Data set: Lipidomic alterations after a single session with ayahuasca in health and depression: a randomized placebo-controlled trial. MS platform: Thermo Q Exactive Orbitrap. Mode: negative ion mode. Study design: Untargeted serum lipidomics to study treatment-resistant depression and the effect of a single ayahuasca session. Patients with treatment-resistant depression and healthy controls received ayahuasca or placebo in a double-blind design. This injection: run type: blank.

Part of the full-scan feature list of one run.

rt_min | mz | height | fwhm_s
11.96 | 325.165 | 2.1e5 | 6
11.96 | 287.045 | 2.0e5 | 4
11.97 | 405.213 | 4.1e5 | 73
11.97 | 198.114 | 3.3e5 | 84
11.97 | 445.208 | 3.2e5 | 36
11.97 | 353.173 | 2.6e5 | 11
11.97 | 231.124 | 2.4e5 | 18
11.97 | 169.051 | 2.4e5 | 6
11.97 | 343.249 | 2.1e5 | 4
11.99 | 212.129 | 4.4e5 | 31
11.99 | 433.244 | 4.3e5 | 72
11.99 | 349.142 | 2.6e5 | 22
11.99 | 253.108 | 2.5e5 | 8
11.99 | 195.103 | 2.2e5 | 14
11.99 | 485.276 | 2.0e5 | 5
12.00 | 313.238 | 4.4e5 | 90
12.00 | 419.228 | 4.2e5 | 51
12.00 | 319.140 | 3.6e5 | 87
12.00 | 357.228 | 3.3e5 | 75
12.00 | 489.191 | 2.8e5 | 10
12.00 | 627.018 | 2.5e5 | 12
12.00 | 145.087 | 2.4e5 | 5
12.00 | 397.224 | 2.4e5 | 17
12.00 | 425.364 | 2.3e5 | 8
12.00 | 394.270 | 2.1e5 | 7
12.01 | 361.223 | 4.5e5 | 59
12.01 | 303.145 | 4.4e5 | 104
12.01 | 211.134 | 4.4e5 | 87
12.01 | 489.270 | 4.3e5 | 71
12.01 | 375.239 | 4.1e5 | 94
12.01 | 285.171 | 3.8e5 | 91
12.01 | 453.395 | 3.7e5 | 63
12.01 | 183.103 | 3.5e5 | 117
12.01 | 139.076 | 3.4e5 | 87
12.01 | 549.525 | 3.4e5 | 51
12.01 | 371.280 | 3.2e5 | 16
12.01 | 431.192 | 2.6e5 | 15
12.01 | 197.082 | 2.4e5 | 17
12.01 | 452.214 | 2.2e5 | 9
12.01 | 433.280 | 1.9e5 | 3
12.02 | 241.181 | 4.2e5 | 106
12.02 | 467.205 | 3.8e5 | 29
12.02 | 503.286 | 3.7e5 | 92
12.02 | 329.233 | 3.4e5 | 102
12.02 | 431.265 | 2.9e5 | 29
12.02 | 360.017 | 2.1e5 | 5
12.02 | 466.434 | 1.9e5 | 4
12.03 | 173.118 | 4.3e5 | 74
12.03 | 271.192 | 3.7e5 | 85
12.03 | 311.127 | 3.3e5 | 100
12.03 | 200.174 | 3.3e5 | 84
12.03 | 353.306 | 2.9e5 | 37
12.03 | 343.140 | 2.9e5 | 24
12.03 | 536.271 | 2.3e5 | 22
12.03 | 167.071 | 2.1e5 | 10
12.05 | 367.285 | 4.3e5 | 58
12.05 | 296.065 | 4.0e5 | 68
12.05 | 287.150 | 3.8e5 | 120
12.05 | 447.224 | 3.6e5 | 66
12.05 | 271.155 | 3.2e5 | 92
12.05 | 178.978 | 2.3e5 | 8
12.06 | 325.238 | 4.5e5 | 84
12.06 | 153.092 | 3.8e5 | 103
12.06 | 409.405 | 3.4e5 | 46
12.06 | 423.421 | 3.0e5 | 49
12.06 | 413.327 | 2.5e5 | 9
12.06 | 317.124 | 2.3e5 | 4
12.06 | 287.994 | 2.3e5 | 12
12.06 | 377.182 | 2.2e5 | 10
12.07 | 283.155 | 4.1e5 | 75
12.07 | 311.223 | 3.9e5 | 81
12.07 | 343.212 | 3.5e5 | 80
12.07 | 229.181 | 3.4e5 | 102
12.07 | 325.201 | 3.3e5 | 70
12.07 | 475.291 | 3.2e5 | 37
12.07 | 487.255 | 3.2e5 | 40
12.07 | 297.170 | 3.1e5 | 9
12.07 | 387.239 | 2.8e5 | 22
12.07 | 280.979 | 2.6e5 | 12
12.07 | 314.168 | 2.5e5 | 61
12.07 | 358.962 | 2.5e5 | 12
12.07 | 531.317 | 2.5e5 | 45
12.07 | 313.202 | 2.0e5 | 9
12.08 | 311.259 | 4.2e5 | 31
12.08 | 403.270 | 3.9e5 | 86
12.08 | 391.197 | 3.8e5 | 16
12.08 | 184.098 | 3.8e5 | 98
12.08 | 419.240 | 3.2e5 | 7
12.08 | 321.155 | 3.2e5 | 59
12.08 | 197.963 | 3.2e5 | 53
12.08 | 491.248 | 3.1e5 | 48
12.08 | 427.234 | 2.9e5 | 6
12.08 | 167.932 | 2.7e5 | 12
12.08 | 135.045 | 2.6e5 | 41
12.08 | 270.216 | 2.0e5 | 8
12.09 | 327.145 | 4.3e5 | 102
12.09 | 355.176 | 3.2e5 | 32
12.09 | 347.208 | 3.0e5 | 43
12.09 | 159.103 | 2.9e5 | 29
12.09 | 267.233 | 2.3e5 | 19
12.09 | 287.045 | 2.2e5 | 7
12.11 | 257.212 | 4.2e5 | 79
12.11 | 385.187 | 4.1e5 | 79
12.11 | 313.129 | 3.5e5 | 56
12.11 | 245.139 | 3.3e5 | 87
12.11 | 320.110 | 3.3e5 | 30
12.11 | 475.175 | 3.1e5 | 7
12.11 | 471.259 | 2.9e5 | 35
12.11 | 165.067 | 2.3e5 | 15
12.12 | 422.302 | 3.8e5 | 59
12.12 | 477.270 | 3.3e5 | 49
12.12 | 355.212 | 2.9e5 | 41
12.12 | 377.218 | 2.8e5 | 58
12.12 | 281.174 | 2.4e5 | 15
12.12 | 397.162 | 2.4e5 | 6
12.12 | 131.071 | 2.1e5 | 4
12.12 | 117.056 | 2.0e5 | 4
12.13 | 429.213 | 4.3e5 | 71
12.13 | 199.134 | 4.1e5 | 73
12.13 | 473.275 | 4.0e5 | 6
12.13 | 397.332 | 3.8e5 | 76
12.13 | 424.388 | 3.8e5 | 27
12.13 | 257.176 | 3.2e5 | 47
12.13 | 395.183 | 3.1e5 | 6
12.13 | 291.145 | 2.7e5 | 30
12.13 | 447.271 | 2.4e5 | 20
12.13 | 337.142 | 2.3e5 | 6
12.13 | 279.164 | 2.0e5 | 7
12.13 | 355.249 | 1.8e5 | 4
12.14 | 355.285 | 3.4e5 | 87
12.14 | 418.215 | 3.1e5 | 42
12.14 | 369.168 | 2.3e5 | 4
12.14 | 469.029 | 2.1e5 | 11
12.14 | 394.270 | 2.0e5 | 4
12.15 | 327.191 | 4.1e5 | 70
12.15 | 517.301 | 3.4e5 | 106
12.15 | 399.239 | 3.4e5 | 94
12.15 | 561.327 | 3.2e5 | 62
12.15 | 125.043 | 2.4e5 | 9
12.15 | 341.306 | 2.3e5 | 18
12.15 | 425.195 | 2.2e5 | 14
12.15 | 471.222 | 2.1e5 | 7
12.15 | 508.240 | 2.1e5 | 11
12.15 | 259.082 | 2.1e5 | 6
12.15 | 353.343 | 2.0e5 | 6
12.17 | 231.124 | 2.6e5 | 15
12.17 | 325.165 | 2.6e5 | 4
12.17 | 509.252 | 2.4e5 | 19
12.17 | 201.150 | 2.2e5 | 11
12.17 | 203.030 | 2.1e5 | 6
12.18 | 227.092 | 4.4e5 | 111
12.18 | 187.134 | 3.5e5 | 103
12.18 | 397.223 | 3.0e5 | 5
12.18 | 517.265 | 2.9e5 | 7
12.18 | 483.173 | 2.4e5 | 16
12.18 | 234.976 | 2.4e5 | 7
12.18 | 415.270 | 1.9e5 | 12
12.19 | 383.280 | 4.3e5 | 74
12.19 | 213.113 | 4.1e5 | 59
12.19 | 217.014 | 3.4e5 | 12
12.19 | 208.015 | 3.0e5 | 53
12.19 | 341.206 | 2.9e5 | 6
12.19 | 282.252 | 2.7e5 | 10
12.19 | 494.224 | 2.6e5 | 13
12.19 | 116.921 | 2.2e5 | 8
12.19 | 302.999 | 2.1e5 | 7
12.19 | 438.198 | 1.8e5 | 6
12.20 | 305.176 | 4.2e5 | 107
12.20 | 401.181 | 3.8e5 | 58
12.20 | 166.087 | 2.2e5 | 7
12.20 | 523.255 | 1.9e5 | 9
12.20 | 261.171 | 1.8e5 | 7
12.21 | 149.061 | 2.8e5 | 6
12.21 | 154.947 | 2.4e5 | 11
12.21 | 371.244 | 1.9e5 | 5
12.21 | 413.327 | 1.9e5 | 5
12.23 | 341.270 | 4.2e5 | 88
12.23 | 385.259 | 3.4e5 | 71
12.24 | 227.054 | 2.9e5 | 43
12.24 | 365.236 | 2.1e5 | 7
12.25 | 369.127 | 3.4e5 | 13
12.25 | 357.156 | 3.2e5 | 71
12.25 | 211.059 | 3.0e5 | 5
12.25 | 243.196 | 2.7e5 | 19
12.25 | 353.270 | 2.1e5 | 7
12.26 | 313.175 | 4.2e5 | 112
12.26 | 125.097 | 3.3e5 | 31
12.26 | 247.119 | 2.5e5 | 10
12.26 | 477.234 | 2.3e5 | 9
12.26 | 280.979 | 2.2e5 | 12
12.26 | 358.962 | 2.0e5 | 7
12.26 | 203.129 | 1.8e5 | 6
12.26 | 325.106 | 1.6e5 | 5
12.27 | 231.087 | 3.0e5 | 19
12.27 | 340.294 | 2.9e5 | 14
12.27 | 137.061 | 2.7e5 | 11
12.27 | 515.322 | 2.2e5 | 14
12.29 | 394.173 | 4.0e5 | 86
12.29 | 173.082 | 3.5e5 | 63
12.29 | 217.014 | 3.3e5 | 14
12.29 | 110.976 | 2.7e5 | 10
12.29 | 353.216 | 2.7e5 | 10
12.29 | 325.166 | 2.5e5 | 11
12.29 | 501.307 | 2.4e5 | 12
12.29 | 469.158 | 2.3e5 | 7
12.29 | 424.388 | 2.3e5 | 6
12.29 | 591.571 | 1.9e5 | 7
12.29 | 413.254 | 1.9e5 | 4
12.30 | 301.129 | 4.3e5 | 93
12.30 | 347.171 | 4.2e5 | 91
12.30 | 459.224 | 3.7e5 | 50
12.30 | 371.280 | 2.7e5 | 21
12.30 | 337.205 | 2.6e5 | 14
12.30 | 195.103 | 2.6e5 | 27
12.30 | 491.249 | 2.2e5 | 8
12.30 | 351.158 | 2.1e5 | 16
12.30 | 141.092 | 2.1e5 | 5
12.30 | 311.185 | 2.0e5 | 4
12.30 | 375.179 | 1.9e5 | 7
12.31 | 457.281 | 3.7e5 | 50
12.31 | 206.994 | 3.6e5 | 84
12.31 | 283.228 | 3.0e5 | 58
12.31 | 478.229 | 3.0e5 | 10
12.31 | 547.311 | 2.8e5 | 9
12.31 | 293.080 | 2.5e5 | 27
12.31 | 467.374 | 2.4e5 | 5
12.31 | 331.213 | 2.1e5 | 4
12.32 | 125.043 | 2.7e5 | 37
12.32 | 389.290 | 2.4e5 | 27
12.32 | 277.129 | 2.3e5 | 15
12.32 | 387.275 | 2.1e5 | 12
12.32 | 552.265 | 1.9e5 | 7
12.32 | 427.234 | 1.7e5 | 6
12.33 | 211.098 | 3.1e5 | 6
12.33 | 489.191 | 2.8e5 | 17
12.33 | 281.174 | 2.4e5 | 9
12.33 | 233.103 | 2.4e5 | 24
12.35 | 391.197 | 3.4e5 | 41
12.36 | 313.275 | 2.9e5 | 14
12.37 | 509.352 | 2.9e5 | 9
12.37 | 323.126 | 2.5e5 | 6
12.37 | 112.077 | 2.3e5 | 20
12.38 | 253.108 | 3.1e5 | 32
12.38 | 241.072 | 3.1e5 | 6
12.38 | 214.109 | 3.0e5 | 17
12.38 | 309.153 | 2.6e5 | 5
12.38 | 413.254 | 2.5e5 | 3
12.38 | 282.252 | 2.2e5 | 17
12.38 | 413.195 | 2.0e5 | 7
12.38 | 201.150 | 2.0e5 | 6
12.38 | 337.106 | 1.8e5 | 9
12.39 | 309.174 | 4.4e5 | 49
12.41 | 111.045 | 2.4e5 | 13
12.41 | 424.179 | 2.4e5 | 4
12.41 | 173.004 | 2.3e5 | 11
12.41 | 287.223 | 2.2e5 | 10
12.41 | 377.182 | 2.2e5 | 4
12.41 | 353.014 | 2.1e5 | 8
12.41 | 471.259 | 1.8e5 | 9
12.42 | 127.040 | 3.0e5 | 40
12.42 | 409.332 | 2.7e5 | 25
12.42 | 117.056 | 2.5e5 | 6
12.42 | 297.207 | 2.1e5 | 16
12.42 | 128.035 | 2.1e5 | 4
12.42 | 509.421 | 1.8e5 | 9
12.43 | 294.179 | 4.2e5 | 103
12.43 | 110.976 | 2.7e5 | 25
12.43 | 483.173 | 2.5e5 | 8
12.43 | 317.124 | 2.4e5 | 26
12.43 | 145.087 | 2.3e5 | 38
12.43 | 341.306 | 2.2e5 | 4
12.44 | 447.271 | 2.9e5 | 12
12.44 | 397.244 | 2.5e5 | 6
12.44 | 469.029 | 2.4e5 | 5
12.44 | 424.388 | 2.4e5 | 6
12.44 | 365.236 | 1.7e5 | 6
12.45 | 211.098 | 2.3e5 | 29
12.45 | 203.983 | 2.1e5 | 13
12.47 | 561.327 | 3.6e5 | 8
12.47 | 408.190 | 3.4e5 | 99
12.47 | 450.198 | 3.4e5 | 20
12.47 | 321.111 | 3.0e5 | 35
12.47 | 283.118 | 3.0e5 | 53
12.47 | 371.244 | 2.9e5 | 9
12.47 | 315.254 | 2.9e5 | 71
12.47 | 302.999 | 2.4e5 | 13
12.47 | 353.216 | 2.3e5 | 18
12.47 | 369.168 | 2.3e5 | 11
12.47 | 295.131 | 2.2e5 | 6
12.47 | 494.224 | 2.2e5 | 18
12.48 | 133.992 | 3.8e5 | 94
12.48 | 127.076 | 3.6e5 | 114
12.48 | 126.905 | 2.8e5 | 35
12.48 | 279.164 | 2.3e5 | 12
12.48 | 536.271 | 2.2e5 | 8
12.49 | 231.124 | 2.5e5 | 32
12.49 | 214.109 | 2.3e5 | 27
12.49 | 166.087 | 2.3e5 | 12
12.49 | 369.191 | 2.1e5 | 7
12.49 | 467.374 | 2.0e5 | 6
12.50 | 323.169 | 2.7e5 | 9
12.50 | 280.979 | 2.3e5 | 5
12.50 | 343.249 | 2.1e5 | 5
12.51 | 203.093 | 2.9e5 | 21
12.51 | 297.135 | 2.8e5 | 14
12.51 | 234.976 | 2.7e5 | 35
12.51 | 353.306 | 2.7e5 | 16
12.51 | 131.071 | 2.4e5 | 17
12.51 | 514.305 | 2.1e5 | 9
12.53 | 387.239 | 2.4e5 | 19
12.53 | 313.275 | 2.3e5 | 11
12.53 | 359.244 | 2.2e5 | 7
12.53 | 457.999 | 2.0e5 | 18
12.53 | 153.023 | 1.9e5 | 12
12.53 | 413.254 | 1.9e5 | 4
12.53 | 439.210 | 1.8e5 | 9
12.54 | 383.317 | 2.4e5 | 11
12.54 | 323.126 | 2.3e5 | 8
12.54 | 264.161 | 1.9e5 | 10
12.55 | 257.240 | 2.6e5 | 22
12.55 | 169.051 | 2.6e5 | 15
12.55 | 547.312 | 2.2e5 | 8
12.55 | 445.208 | 2.1e5 | 9
12.55 | 481.221 | 2.1e5 | 10
12.56 | 127.040 | 2.7e5 | 3
12.56 | 381.205 | 2.1e5 | 19
12.58 | 217.014 | 3.5e5 | 12
12.58 | 243.196 | 2.9e5 | 23
12.58 | 425.276 | 2.8e5 | 38
12.58 | 465.986 | 2.3e5 | 5
12.58 | 309.153 | 2.2e5 | 7
12.58 | 275.114 | 2.1e5 | 6
12.58 | 501.307 | 1.9e5 | 9
12.58 | 432.951 | 1.8e5 | 7
12.59 | 539.345 | 2.7e5 | 9
12.59 | 197.082 | 2.7e5 | 17
12.59 | 621.001 | 2.4e5 | 15
12.60 | 437.195 | 2.4e5 | 14
12.60 | 141.011 | 2.3e5 | 15
12.60 | 380.157 | 2.2e5 | 18
12.60 | 523.256 | 2.1e5 | 18
12.60 | 281.037 | 1.9e5 | 19
12.60 | 287.223 | 1.8e5 | 8
12.61 | 255.160 | 2.8e5 | 89
12.61 | 438.198 | 2.4e5 | 12
12.61 | 591.571 | 2.1e5 | 10
12.61 | 459.223 | 2.0e5 | 10
12.61 | 261.098 | 1.9e5 | 4
12.62 | 269.139 | 3.4e5 | 94
12.62 | 509.252 | 2.9e5 | 20
12.62 | 422.205 | 2.7e5 | 6
12.64 | 477.233 | 2.2e5 | 7
12.64 | 487.291 | 1.9e5 | 13
12.64 | 203.983 | 1.8e5 | 8
12.64 | 367.135 | 1.7e5 | 7
12.65 | 483.173 | 2.8e5 | 9
12.65 | 291.145 | 2.7e5 | 24
12.65 | 247.119 | 2.5e5 | 12
12.65 | 341.306 | 1.8e5 | 7
12.65 | 391.234 | 1.7e5 | 6
12.66 | 125.995 | 3.5e5 | 82
12.66 | 369.168 | 2.1e5 | 12
12.66 | 385.260 | 2.1e5 | 6
12.66 | 165.067 | 2.0e5 | 14
12.66 | 489.191 | 2.0e5 | 6
12.67 | 289.166 | 2.9e5 | 29
12.67 | 287.994 | 2.8e5 | 38
12.67 | 280.041 | 2.3e5 | 4
12.67 | 241.072 | 2.2e5 | 5
12.67 | 368.242 | 1.9e5 | 12
12.67 | 361.012 | 1.6e5 | 6
12.68 | 284.991 | 2.3e5 | 18
12.68 | 323.090 | 1.8e5 | 5
12.68 | 357.156 | 1.8e5 | 7
12.70 | 281.174 | 2.7e5 | 12
12.70 | 131.071 | 2.5e5 | 17
12.70 | 259.082 | 2.1e5 | 22
12.70 | 328.184 | 1.7e5 | 9
12.71 | 217.014 | 3.2e5 | 6
12.71 | 341.223 | 2.5e5 | 29
12.71 | 452.214 | 2.5e5 | 22
12.71 | 197.930 | 1.9e5 | 5
12.72 | 197.082 | 2.8e5 | 10
12.72 | 373.150 | 1.9e5 | 11
12.73 | 397.162 | 3.5e5 | 44
12.73 | 492.245 | 2.5e5 | 7
12.73 | 337.106 | 2.4e5 | 27
12.73 | 409.405 | 2.3e5 | 9
12.73 | 341.206 | 2.3e5 | 28
12.73 | 397.245 | 2.1e5 | 15
12.73 | 203.093 | 1.9e5 | 8
12.73 | 492.208 | 1.9e5 | 7
12.74 | 202.029 | 4.1e5 | 4
12.74 | 286.003 | 2.7e5 | 9
12.74 | 437.194 | 2.4e5 | 5
12.74 | 443.228 | 2.3e5 | 6
12.74 | 496.240 | 2.0e5 | 6
12.74 | 432.951 | 1.9e5 | 6
12.74 | 382.130 | 1.9e5 | 6
12.76 | 511.330 | 2.9e5 | 9
